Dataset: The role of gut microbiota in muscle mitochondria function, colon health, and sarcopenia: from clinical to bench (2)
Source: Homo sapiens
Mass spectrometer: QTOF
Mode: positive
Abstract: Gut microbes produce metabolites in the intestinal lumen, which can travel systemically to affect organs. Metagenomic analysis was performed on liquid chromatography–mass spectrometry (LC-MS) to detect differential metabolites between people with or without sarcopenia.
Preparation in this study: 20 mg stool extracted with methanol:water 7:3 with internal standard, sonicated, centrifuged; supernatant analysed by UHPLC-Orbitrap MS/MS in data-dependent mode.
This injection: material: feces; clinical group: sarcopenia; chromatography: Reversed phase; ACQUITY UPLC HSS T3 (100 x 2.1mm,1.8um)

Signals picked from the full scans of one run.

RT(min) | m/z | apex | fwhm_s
4.25 | 421.219 | 7.4e2 | 5
4.25 | 195.118 | 5.6e2 | 4
4.25 | 231.137 | 3.8e2 | 3
4.26 | 652.872 | 1.5e3 | 4
4.26 | 353.170 | 9.0e2 | 3
4.26 | 467.301 | 7.0e2 | 2
4.26 | 293.185 | 6.1e2 | 4
4.26 | 337.090 | 5.9e2 | 2
4.26 | 469.778 | 5.2e2 | 2
4.26 | 916.564 | 4.8e2 | 2
4.27 | 266.107 | 1.6e3 | 4
4.27 | 198.113 | 1.3e3 | 3
4.27 | 312.144 | 1.0e3 | 3
4.27 | 279.024 | 6.9e2 | 2
4.27 | 338.967 | 2.5e2 | 4
4.28 | 351.191 | 9.8e2 | 3
4.28 | 282.102 | 7.9e2 | 4
4.28 | 383.216 | 6.7e2 | 2
4.28 | 267.116 | 3.5e2 | 7
4.28 | 175.028 | 2.7e2 | 4
4.29 | 336.115 | 7.9e2 | 3
4.29 | 677.363 | 4.9e2 | 4
4.29 | 394.258 | 4.1e2 | 3
4.29 | 159.992 | 3.0e2 | 5
4.30 | 674.885 | 1.7e3 | 4
4.30 | 211.133 | 5.1e2 | 4
4.30 | 104.993 | 4.6e2 | 23
4.30 | 682.873 | 3.8e2 | 2
4.31 | 469.252 | 1.1e3 | 6
4.32 | 489.314 | 5.9e2 | 3
4.32 | 491.792 | 5.8e2 | 2
4.33 | 699.376 | 6.1e2 | 3
4.33 | 264.075 | 5.6e2 | 8
4.33 | 268.123 | 5.1e2 | 3
4.33 | 245.123 | 4.6e2 | 6
4.33 | 283.083 | 3.8e2 | 2
4.33 | 130.159 | 2.6e2 | 4
4.34 | 305.149 | 6.9e2 | 4
4.34 | 451.269 | 6.7e2 | 3
4.34 | 57.071 | 5.0e2 | 5
